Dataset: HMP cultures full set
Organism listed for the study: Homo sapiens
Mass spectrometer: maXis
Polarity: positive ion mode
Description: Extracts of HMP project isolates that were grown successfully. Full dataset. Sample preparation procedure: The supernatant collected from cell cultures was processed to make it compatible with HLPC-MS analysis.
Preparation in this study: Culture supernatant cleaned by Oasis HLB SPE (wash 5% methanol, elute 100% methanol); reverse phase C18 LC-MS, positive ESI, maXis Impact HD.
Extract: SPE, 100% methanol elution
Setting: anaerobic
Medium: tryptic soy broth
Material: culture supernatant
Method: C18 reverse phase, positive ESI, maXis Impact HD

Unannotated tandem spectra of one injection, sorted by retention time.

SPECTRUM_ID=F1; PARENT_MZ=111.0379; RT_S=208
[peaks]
79.015, 354; 87.004, 997; 88.022, 277; 96.008, 1000; 97.027, 589; 105.013, 74

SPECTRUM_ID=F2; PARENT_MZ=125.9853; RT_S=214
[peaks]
84.960, 1000; 85.048, 117; 108.045, 85; 111.031, 211

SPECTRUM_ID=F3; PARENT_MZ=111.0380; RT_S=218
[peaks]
77.998, 266; 79.017, 226; 87.003, 1000; 87.051, 71; 87.067, 89; 88.023, 953
96.010, 411; 97.007, 179; 97.027, 845; 98.019, 155; 100.032, 145; 105.009, 61
106.012, 155

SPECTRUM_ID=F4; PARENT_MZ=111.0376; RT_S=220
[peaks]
79.017, 242; 87.004, 911; 87.046, 109; 88.022, 692; 95.035, 89; 96.008, 937
97.028, 1000; 99.011, 73; 100.033, 86; 108.017, 93

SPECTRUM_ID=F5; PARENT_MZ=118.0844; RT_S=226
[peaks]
76.924, 75; 104.035, 106; 106.034, 102; 118.086, 1000

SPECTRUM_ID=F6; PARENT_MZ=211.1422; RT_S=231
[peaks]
86.095, 57; 98.059, 69; 125.982, 78; 138.124, 170; 147.937, 54; 158.970, 46
168.954, 61; 183.151, 120; 186.961, 54; 188.967, 52; 193.963, 52; 196.966, 54
204.972, 48; 211.142, 1000

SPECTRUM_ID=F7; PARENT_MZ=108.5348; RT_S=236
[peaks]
87.002, 968; 95.010, 170; 96.009, 1000; 105.014, 218

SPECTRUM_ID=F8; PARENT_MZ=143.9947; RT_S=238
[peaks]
79.017, 563; 84.960, 161; 88.022, 1000; 88.064, 73; 97.027, 616; 100.034, 80
102.032, 189; 111.036, 59; 113.035, 59; 115.081, 66; 122.019, 91

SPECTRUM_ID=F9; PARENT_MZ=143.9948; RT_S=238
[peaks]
79.017, 356; 84.956, 274; 88.023, 961; 91.027, 135; 97.027, 1000; 100.031, 144
100.109, 183; 109.027, 178; 111.037, 370; 116.994, 125; 120.037, 216; 120.981, 111
122.017, 72; 143.994, 91

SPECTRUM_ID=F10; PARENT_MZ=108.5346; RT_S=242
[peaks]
77.017, 78; 77.997, 111; 82.994, 96; 86.000, 75; 87.004, 1000; 88.021, 87
90.899, 36; 94.011, 96; 95.009, 105; 96.007, 583; 105.011, 78

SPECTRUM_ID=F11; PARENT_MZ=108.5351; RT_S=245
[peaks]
86.004, 471; 87.002, 1000; 96.008, 992; 105.014, 273

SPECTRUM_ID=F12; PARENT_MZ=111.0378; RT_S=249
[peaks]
77.991, 137; 79.014, 188; 79.991, 109; 87.003, 1000; 88.004, 129; 88.021, 766
89.013, 180; 96.008, 453; 97.007, 98; 97.026, 570; 99.010, 102; 99.946, 105
105.012, 105; 106.015, 207

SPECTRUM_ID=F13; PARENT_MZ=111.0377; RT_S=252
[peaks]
77.998, 268; 83.084, 105; 87.003, 807; 88.022, 812; 88.090, 145; 96.007, 346
97.026, 1000; 97.991, 154; 98.004, 184; 99.013, 189; 104.137, 88; 105.009, 206

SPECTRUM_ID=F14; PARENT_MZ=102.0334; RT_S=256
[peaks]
79.016, 435; 83.000, 76; 88.022, 1000; 89.017, 91; 97.026, 586

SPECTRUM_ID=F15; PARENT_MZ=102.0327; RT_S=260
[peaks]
79.016, 166; 84.959, 41; 88.022, 1000; 90.014, 41; 97.027, 285; 102.033, 47

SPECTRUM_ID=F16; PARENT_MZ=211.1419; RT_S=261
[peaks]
84.959, 254; 86.094, 76; 100.022, 71; 102.971, 82; 125.981, 113; 131.929, 82
138.125, 150; 143.993, 85; 154.075, 76; 158.968, 68; 176.027, 71; 183.147, 195
198.011, 79; 211.143, 1000

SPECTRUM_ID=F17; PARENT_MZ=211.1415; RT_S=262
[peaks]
80.945, 70; 84.959, 146; 85.963, 111; 88.948, 95; 98.059, 79; 115.950, 89
125.976, 130; 150.947, 66; 153.102, 98; 155.080, 66; 162.006, 66; 171.115, 70
186.959, 89; 211.144, 1000

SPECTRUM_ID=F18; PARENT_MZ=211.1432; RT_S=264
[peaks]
84.960, 108; 86.080, 48; 86.095, 50; 98.067, 52; 102.971, 92; 125.988, 62
135.119, 42; 141.982, 44; 143.985, 68; 176.977, 92; 186.964, 46; 192.099, 56
204.971, 70; 211.141, 1000

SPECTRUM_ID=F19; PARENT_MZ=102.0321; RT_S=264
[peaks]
79.016, 244; 88.022, 1000

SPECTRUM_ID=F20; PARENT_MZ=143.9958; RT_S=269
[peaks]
79.016, 399; 84.955, 110; 88.022, 1000; 88.087, 67; 91.028, 172; 97.027, 692
99.041, 94; 100.030, 153; 101.028, 80; 102.975, 64; 104.003, 67; 104.974, 86
109.036, 70; 111.038, 190

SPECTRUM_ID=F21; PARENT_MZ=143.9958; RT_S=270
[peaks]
79.017, 457; 84.958, 287; 88.022, 1000; 91.029, 82; 94.869, 110; 97.027, 634
100.032, 180; 100.074, 146; 101.982, 85; 110.037, 104; 111.039, 79; 122.014, 110
123.015, 91; 138.990, 58

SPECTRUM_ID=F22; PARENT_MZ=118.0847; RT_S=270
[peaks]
100.944, 101; 118.083, 1000

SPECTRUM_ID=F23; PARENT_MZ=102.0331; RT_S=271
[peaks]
79.016, 308; 88.022, 1000; 88.081, 78; 97.029, 432; 99.020, 51

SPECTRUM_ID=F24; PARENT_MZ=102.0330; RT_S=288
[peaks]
78.975, 82; 79.016, 427; 84.959, 58; 88.022, 868; 97.028, 1000; 100.030, 71

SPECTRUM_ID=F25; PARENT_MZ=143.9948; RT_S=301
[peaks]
79.015, 117; 82.947, 127; 84.957, 217; 85.036, 93; 88.022, 1000; 97.028, 307
97.055, 63; 97.109, 70; 102.034, 110; 109.033, 223; 111.038, 100; 120.029, 73
122.018, 43

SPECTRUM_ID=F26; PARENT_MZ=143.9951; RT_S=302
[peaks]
79.016, 637; 88.022, 1000; 89.024, 45; 90.017, 61; 91.026, 69; 97.027, 304
102.031, 86; 102.966, 39; 109.032, 42; 111.035, 87; 118.065, 37; 125.030, 45
143.995, 39

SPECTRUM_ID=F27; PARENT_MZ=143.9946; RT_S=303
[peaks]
79.022, 197; 84.964, 93; 88.022, 1000; 91.028, 166; 95.129, 38; 97.028, 592
99.026, 142; 100.033, 253; 102.970, 149; 109.037, 201; 111.038, 187; 115.999, 90
118.036, 97; 121.969, 118

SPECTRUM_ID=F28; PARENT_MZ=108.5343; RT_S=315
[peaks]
87.001, 1000; 95.012, 800; 97.025, 305; 97.052, 295

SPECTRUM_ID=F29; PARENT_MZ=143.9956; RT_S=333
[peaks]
79.019, 244; 88.022, 1000; 90.019, 80; 91.032, 95; 96.058, 60; 97.027, 565
98.912, 43; 100.030, 201; 102.032, 78; 109.042, 70; 109.909, 43; 111.036, 214
120.045, 63; 121.955, 45

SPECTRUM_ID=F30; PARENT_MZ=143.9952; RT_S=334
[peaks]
79.017, 402; 79.053, 65; 80.015, 52; 88.022, 1000; 91.026, 88; 97.027, 685
98.027, 107; 99.004, 57; 100.014, 55; 100.033, 275; 102.032, 161; 109.040, 76
111.039, 170; 120.047, 124

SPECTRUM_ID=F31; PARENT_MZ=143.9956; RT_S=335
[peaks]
79.016, 186; 84.957, 34; 85.041, 42; 88.022, 1000; 91.023, 61; 97.028, 265
97.989, 47; 100.033, 36; 101.068, 40; 102.033, 76; 109.036, 89; 111.036, 66
120.978, 40; 121.965, 36

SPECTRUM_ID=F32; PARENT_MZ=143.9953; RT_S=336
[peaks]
79.017, 424; 84.958, 99; 88.021, 1000; 90.019, 72; 96.881, 74; 97.027, 578
100.033, 156; 102.033, 65; 109.038, 72; 111.040, 230; 122.029, 47; 126.966, 68
131.073, 47

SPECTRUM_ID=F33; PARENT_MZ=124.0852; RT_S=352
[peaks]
82.944, 47; 83.059, 54; 84.044, 60; 88.022, 215; 106.022, 77; 124.086, 1000

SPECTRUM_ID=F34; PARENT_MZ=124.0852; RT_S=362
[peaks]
80.049, 88; 84.959, 204; 93.953, 123; 97.028, 154; 107.054, 50; 124.085, 1000

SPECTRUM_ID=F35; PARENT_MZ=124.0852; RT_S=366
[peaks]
84.959, 89; 88.021, 294; 89.017, 106; 97.027, 213; 100.028, 121; 107.057, 46
113.046, 138; 124.087, 1000

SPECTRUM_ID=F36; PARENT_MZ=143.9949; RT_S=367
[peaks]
79.018, 222; 81.011, 74; 82.020, 53; 85.037, 55; 88.022, 1000; 90.018, 63
97.026, 408; 100.032, 175; 101.030, 63; 102.032, 74; 111.037, 251; 112.965, 57
120.044, 82; 121.954, 57

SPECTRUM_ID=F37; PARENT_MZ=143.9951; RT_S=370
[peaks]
79.017, 431; 84.961, 264; 85.039, 134; 88.022, 1000; 97.027, 772; 101.032, 87
101.069, 72; 109.033, 348; 121.963, 51

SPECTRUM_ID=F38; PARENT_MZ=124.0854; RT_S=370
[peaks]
88.023, 409; 99.022, 182; 100.010, 54; 100.033, 153; 108.873, 69; 124.086, 1000

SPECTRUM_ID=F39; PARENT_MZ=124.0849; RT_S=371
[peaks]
84.961, 166; 88.022, 89; 107.054, 105; 124.085, 1000

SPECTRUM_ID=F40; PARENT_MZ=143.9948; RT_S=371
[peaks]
79.018, 333; 84.960, 139; 88.022, 1000; 90.018, 125; 91.026, 148; 97.026, 333
98.032, 176; 100.030, 139; 102.031, 116; 104.931, 134; 109.035, 107; 111.038, 255
117.960, 97; 120.043, 116

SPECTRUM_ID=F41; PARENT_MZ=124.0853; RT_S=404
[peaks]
88.021, 190; 124.086, 1000

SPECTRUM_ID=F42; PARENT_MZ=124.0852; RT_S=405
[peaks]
123.052, 93; 123.089, 183; 124.043, 67; 124.086, 1000

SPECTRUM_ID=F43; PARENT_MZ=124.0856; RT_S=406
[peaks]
79.020, 247; 82.026, 85; 83.060, 81; 84.052, 89; 106.067, 97; 124.087, 1000

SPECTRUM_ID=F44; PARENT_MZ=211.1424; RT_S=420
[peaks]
119.958, 79; 143.992, 134; 149.047, 47; 155.009, 112; 165.068, 94; 165.116, 72
170.958, 108; 171.087, 101; 183.172, 108; 185.170, 61; 211.139, 1000

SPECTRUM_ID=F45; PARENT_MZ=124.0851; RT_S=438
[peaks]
83.063, 42; 124.085, 1000

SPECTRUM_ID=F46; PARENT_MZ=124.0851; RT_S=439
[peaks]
82.050, 47; 82.067, 61; 83.061, 40; 88.022, 65; 108.061, 42; 109.025, 51
124.085, 1000

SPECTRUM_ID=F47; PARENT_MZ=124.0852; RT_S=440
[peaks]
83.060, 44; 88.027, 74; 95.041, 61; 98.026, 74; 124.084, 1000

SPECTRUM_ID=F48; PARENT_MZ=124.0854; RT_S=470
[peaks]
83.060, 59; 89.939, 25; 96.053, 37; 105.028, 33; 124.086, 1000

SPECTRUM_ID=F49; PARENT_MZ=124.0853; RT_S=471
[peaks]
83.057, 25; 106.024, 22; 124.085, 1000

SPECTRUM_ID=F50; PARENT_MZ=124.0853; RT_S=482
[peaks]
83.061, 28; 107.055, 43; 124.086, 1000

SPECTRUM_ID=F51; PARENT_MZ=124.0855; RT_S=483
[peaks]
83.054, 31; 84.054, 40; 122.057, 29; 124.086, 1000

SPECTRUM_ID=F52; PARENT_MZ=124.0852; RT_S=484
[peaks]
107.059, 43; 124.086, 1000

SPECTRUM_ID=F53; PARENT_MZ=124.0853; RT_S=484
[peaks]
81.033, 56; 82.051, 47; 84.050, 53; 124.086, 1000

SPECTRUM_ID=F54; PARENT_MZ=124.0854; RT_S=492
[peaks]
83.057, 27; 84.041, 23; 85.041, 37; 107.056, 26; 124.086, 1000

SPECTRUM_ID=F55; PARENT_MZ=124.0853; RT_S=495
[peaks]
83.058, 30; 84.045, 25; 84.059, 40; 124.086, 1000

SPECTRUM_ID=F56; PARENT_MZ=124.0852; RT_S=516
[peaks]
83.058, 49; 84.040, 22; 124.086, 1000

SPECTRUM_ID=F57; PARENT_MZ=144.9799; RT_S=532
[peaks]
85.037, 65; 103.052, 87; 104.046, 274; 121.909, 57; 121.964, 1000; 123.964, 139
129.032, 100; 131.944, 61; 131.962, 296

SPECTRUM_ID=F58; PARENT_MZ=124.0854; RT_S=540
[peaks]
83.060, 65; 108.079, 16; 121.075, 35; 124.085, 1000

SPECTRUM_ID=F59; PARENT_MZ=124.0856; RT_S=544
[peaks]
82.060, 16; 83.059, 41; 84.063, 17; 107.054, 18; 108.078, 16; 124.086, 1000

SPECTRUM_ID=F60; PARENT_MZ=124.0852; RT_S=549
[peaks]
92.040, 20; 115.176, 33; 124.086, 1000

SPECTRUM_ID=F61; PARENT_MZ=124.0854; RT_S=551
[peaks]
84.053, 17; 107.058, 20; 124.085, 1000

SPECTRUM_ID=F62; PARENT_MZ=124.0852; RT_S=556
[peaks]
83.060, 54; 84.046, 25; 124.086, 1000

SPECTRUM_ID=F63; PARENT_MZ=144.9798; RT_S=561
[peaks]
87.017, 83; 98.059, 91; 103.043, 115; 104.045, 274; 121.965, 1000; 123.965, 159
131.958, 56; 133.944, 103; 144.980, 290

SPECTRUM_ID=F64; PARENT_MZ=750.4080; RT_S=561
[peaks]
147.116, 39; 173.131, 39; 175.109, 34; 219.088, 43; 299.021, 34; 333.070, 33
471.147, 59; 653.328, 35; 693.341, 88; 709.380, 1000; 710.383, 513; 711.373, 338
712.380, 152; 713.395, 48

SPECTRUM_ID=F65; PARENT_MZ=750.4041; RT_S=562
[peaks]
173.130, 37; 219.092, 65; 237.102, 34; 299.029, 34; 431.117, 30; 693.347, 140
694.352, 55; 709.379, 1000; 710.384, 341; 711.380, 428; 712.380, 133

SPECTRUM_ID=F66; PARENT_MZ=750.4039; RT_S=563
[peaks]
175.110, 72; 191.138, 43; 219.095, 45; 331.144, 38; 471.148, 49; 487.177, 55
653.306, 40; 693.353, 123; 694.348, 116; 695.353, 83; 709.380, 1000; 710.385, 513
711.376, 383; 712.382, 121

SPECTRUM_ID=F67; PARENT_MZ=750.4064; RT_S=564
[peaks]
219.092, 49; 237.104, 39; 333.069, 36; 387.209, 44; 409.224, 35; 489.188, 42
653.319, 34; 693.347, 85; 694.351, 44; 695.355, 52; 709.379, 1000; 710.385, 276
711.380, 334; 712.376, 87

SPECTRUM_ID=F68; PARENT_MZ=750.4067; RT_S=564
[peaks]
147.114, 41; 219.094, 45; 271.066, 35; 331.146, 53; 387.210, 36; 473.157, 41
653.316, 42; 693.343, 116; 694.354, 83; 695.351, 44; 709.380, 1000; 710.387, 400
711.379, 435; 712.380, 124

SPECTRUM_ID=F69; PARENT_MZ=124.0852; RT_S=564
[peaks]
84.060, 43; 91.057, 25; 107.056, 77; 124.086, 1000

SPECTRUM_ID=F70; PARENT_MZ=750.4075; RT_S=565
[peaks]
147.114, 52; 219.094, 39; 269.100, 32; 299.027, 38; 317.034, 56; 331.145, 45
471.147, 31; 693.352, 73; 694.364, 37; 695.344, 55; 709.383, 1000; 710.386, 424
711.381, 466; 712.384, 144

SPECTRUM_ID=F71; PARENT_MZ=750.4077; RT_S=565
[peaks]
219.094, 77; 237.102, 32; 331.150, 30; 693.346, 57; 694.359, 46; 695.348, 46
709.302, 32; 709.383, 1000; 710.387, 417; 711.381, 352; 712.381, 112; 713.382, 45

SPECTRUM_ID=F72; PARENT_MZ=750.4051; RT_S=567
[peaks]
173.133, 68; 191.147, 53; 269.103, 60; 331.143, 61; 471.145, 80; 473.154, 52
489.157, 98; 693.348, 167; 695.318, 57; 695.355, 79; 709.377, 1000; 710.384, 363
711.377, 283; 712.392, 112

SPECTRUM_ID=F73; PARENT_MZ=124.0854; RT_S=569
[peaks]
83.056, 44; 84.043, 24; 124.085, 1000

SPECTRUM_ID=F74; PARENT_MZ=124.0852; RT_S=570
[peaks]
83.066, 43; 107.057, 20; 124.086, 1000

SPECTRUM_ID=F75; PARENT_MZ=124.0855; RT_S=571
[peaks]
83.059, 131; 107.058, 69; 124.085, 1000

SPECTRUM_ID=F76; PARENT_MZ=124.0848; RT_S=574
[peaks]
84.042, 31; 107.054, 24; 108.926, 24; 124.085, 1000

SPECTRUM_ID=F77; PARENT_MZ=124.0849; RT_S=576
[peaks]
83.062, 122; 84.044, 23; 84.060, 27; 96.049, 29; 97.079, 20; 107.064, 44
108.055, 20; 124.085, 1000

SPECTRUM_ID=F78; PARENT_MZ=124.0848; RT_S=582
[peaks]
83.060, 111; 124.085, 1000

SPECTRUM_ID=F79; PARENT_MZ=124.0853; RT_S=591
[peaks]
83.050, 27; 108.063, 19; 124.085, 1000

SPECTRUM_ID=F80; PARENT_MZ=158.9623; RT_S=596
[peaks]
90.973, 1000; 99.057, 104; 117.043, 67

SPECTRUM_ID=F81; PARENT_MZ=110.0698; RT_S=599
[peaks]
87.004, 73; 110.069, 1000
